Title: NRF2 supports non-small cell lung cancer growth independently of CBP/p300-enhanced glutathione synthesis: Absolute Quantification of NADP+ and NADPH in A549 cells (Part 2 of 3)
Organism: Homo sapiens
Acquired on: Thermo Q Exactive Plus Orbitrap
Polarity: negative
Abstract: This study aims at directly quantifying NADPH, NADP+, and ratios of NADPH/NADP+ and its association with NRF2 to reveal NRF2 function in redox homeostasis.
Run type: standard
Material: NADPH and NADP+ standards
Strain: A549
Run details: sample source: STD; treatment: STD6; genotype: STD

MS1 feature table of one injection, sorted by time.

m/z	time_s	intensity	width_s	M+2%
154.942	369	1.3e5	6	-
141.030	369	3.5e4	2	-
217.026	369	3.3e4	5	-
299.013	370	2.7e4	6	-
142.020	370	1.6e6	4	-
76.970	371	3.0e5	2	-
141.012	371	3.0e5	14	-
94.981	372	1.1e6	4	-
172.966	372	6.5e4	9	-
60.020	372	3.9e4	3	-
365.556	372	6.7e4	10	-
73.030	373	4.1e5	6	-
76.970	373	3.1e5	4	-
141.023	373	2.7e5	38	-
216.979	374	3.2e4	8	-
172.950	374	7.7e4	8	-
142.020	375	1.5e6	2	-
94.981	375	1.2e6	2	-
175.043	375	9.4e5	7	-
132.982	375	4.7e5	7	-
420.092	375	1.1e5	21	-
175.043	376	9.7e5	3	-
419.089	376	4.8e5	21	-
172.966	376	7.8e4	16	-
141.012	377	3.1e5	6	-
76.970	377	3.2e5	4	-
217.027	377	2.8e4	7	-
94.981	378	1.1e6	3	-
61.988	378	9.3e5	2	-
73.030	378	4.2e5	3	-
142.020	379	1.5e6	4	-
172.951	379	9.2e4	20	-
232.913	379	3.0e4	6	-
156.944	379	1.1e6	3	-
132.982	379	4.5e5	5	-
61.988	380	9.5e5	4	-
156.944	380	1.1e6	3	-
216.980	381	3.1e4	8	-
141.034	381	2.9e4	6	-
447.084	381	3.4e4	19	-
376.045	381	3.1e4	3	-
94.981	381	1.1e6	3	-
173.962	381	3.3e4	9	-
141.031	381	2.8e4	9	-
73.030	382	3.9e5	4	-
172.952	382	7.6e4	5	-
94.981	383	1.1e6	1	-
94.981	384	1.1e6	2	-
132.982	384	4.3e5	5	-
141.012	385	2.9e5	7	-
156.944	385	1.1e6	3	-
61.988	385	9.6e5	3	-
76.970	385	3.2e5	6	-
141.012	385	3.1e5	11	-
143.021	385	3.0e5	6	-
209.041	385	5.0e4	8	-
141.029	385	4.6e4	16	-
202.029	385	3.6e4	4	-
175.043	386	1.0e6	8	-
232.913	386	2.7e4	4	-
94.981	386	1.1e6	3	-
61.988	387	9.8e5	2	-
99.007	387	2.3e5	12	-
89.025	387	1.4e5	2	-
155.947	387	1.5e6	3	-
156.944	387	1.0e6	3	-
141.028	387	3.8e4	25	-
217.027	387	2.7e4	12	-
94.981	388	1.0e6	1	-
154.942	388	1.2e5	8	-
132.982	389	4.3e5	3	-
155.002	389	3.9e5	7	-
232.937	389	2.7e4	13	-
216.972	389	3.0e4	9	-
142.020	390	1.5e6	1	-
61.988	390	1.0e6	5	-
156.944	390	9.8e5	1	-
94.981	390	1.1e6	2	-
73.030	390	4.1e5	4	-
141.013	391	2.7e5	3	-
172.966	391	6.6e4	10	-
116.929	391	2.3e5	56	-
156.944	392	1.0e6	3	-
141.012	394	2.9e5	12	-
412.951	394	2.8e4	2	-
61.988	395	1.0e6	5	-
73.030	395	4.4e5	5	-
94.981	395	1.1e6	7	-
99.926	395	6.7e4	54	-
155.951	396	3.0e4	11	-
217.034	396	2.8e4	21	-
141.012	396	3.2e5	8	-
173.961	396	3.2e4	8	-
156.944	397	1.1e6	4	-
132.982	397	4.4e5	2	-
155.002	397	4.1e5	5	-
172.950	397	7.7e4	10	-
216.973	397	3.2e4	13	-
217.026	397	3.1e4	4	-
76.970	398	3.1e5	3	-
172.966	398	7.3e4	11	-
202.030	398	3.3e4	2	-
132.982	398	4.3e5	2	-
73.030	399	4.2e5	2	-
94.981	400	1.1e6	3	-
132.982	400	4.3e5	3	-
76.970	400	3.0e5	1	-
61.988	401	9.4e5	4	-
60.020	401	4.5e4	3	-
94.981	402	1.1e6	2	-
156.944	402	1.1e6	3	-
142.020	403	1.5e6	1	-
175.043	403	9.7e5	12	-
76.970	403	3.2e5	5	-
141.012	403	2.8e5	5	-
216.982	403	3.9e4	11	-
173.962	403	3.8e4	11	-
217.026	403	2.9e4	6	-
141.012	404	2.8e5	5	-
94.981	405	1.1e6	2	-
143.021	405	3.2e5	4	-
132.982	405	4.5e5	7	-
61.988	406	9.6e5	4	-
76.970	406	3.1e5	2	-
172.966	406	6.1e4	3	-
155.002	406	3.8e5	1	-
299.013	406	2.8e4	3	-
172.950	407	7.1e4	4	-
204.991	407	3.9e4	12	-
156.944	408	1.1e6	2	-
217.034	408	2.7e4	9	-
155.002	408	3.9e5	3	-
73.030	408	3.9e5	1	-
141.012	408	2.9e5	10	-
154.941	408	1.2e5	12	-
83.025	410	2.1e5	36	-
172.950	410	7.9e4	7	-
142.020	410	1.6e6	2	-
156.944	410	1.1e6	4	-
61.988	410	9.9e5	4	-
132.982	410	4.6e5	2	-
73.030	410	3.9e5	2	-
143.021	410	3.4e5	7	-
76.970	410	3.0e5	4	-
217.027	410	3.7e4	2	-
94.981	410	1.1e6	3	-
299.013	411	2.8e4	3	-
216.982	411	5.6e4	8	-
232.937	411	2.6e4	5	-
175.043	413	1.0e6	27	-
172.965	414	6.2e4	2	-
172.951	414	8.2e4	10	-
155.002	414	3.5e5	2	-
172.966	415	7.1e4	6	-
217.026	415	3.8e4	4	-
141.035	415	3.8e4	3	-
173.962	415	3.2e4	3	-
141.030	415	4.1e4	3	-
216.983	415	3.5e4	6	-
76.970	416	3.1e5	7	-
94.981	416	1.1e6	4	-
132.982	416	4.6e5	6	-
141.012	416	3.0e5	6	-
172.950	416	7.6e4	4	-
142.020	416	1.5e6	5	-
157.951	416	2.7e4	17	-
156.944	417	1.1e6	3	-
141.012	417	2.9e5	6	-
232.913	417	2.9e4	2	-
73.030	417	4.0e5	5	-
172.952	417	6.5e4	2	-
96.978	418	2.9e4	9	-
132.982	419	4.5e5	5	-
73.030	420	4.1e5	2	-
216.982	420	3.8e4	5	-
141.012	421	2.9e5	5	-
155.947	421	1.5e6	3	-
76.970	421	3.3e5	3	-
299.013	421	2.8e4	3	-
173.962	422	3.2e4	5	-
217.030	422	2.7e4	5	-
141.012	423	3.0e5	11	-
172.950	423	7.8e4	13	-
61.988	423	1.0e6	15	-
172.952	423	7.8e4	2	-
157.036	424	3.2e4	17	-
154.942	424	1.1e5	11	-
76.970	424	3.0e5	3	-
94.981	425	1.1e6	4	-
141.030	426	3.5e4	10	-
217.026	426	2.8e4	4	-
73.030	426	4.0e5	2	-
299.013	426	2.7e4	4	-
94.981	426	1.1e6	2	-
232.936	426	2.7e4	2	-
132.982	427	4.6e5	5	-
73.030	427	4.3e5	2	-
141.028	428	4.7e4	5	-
96.978	428	2.9e4	16	-
154.942	429	1.2e5	6	-
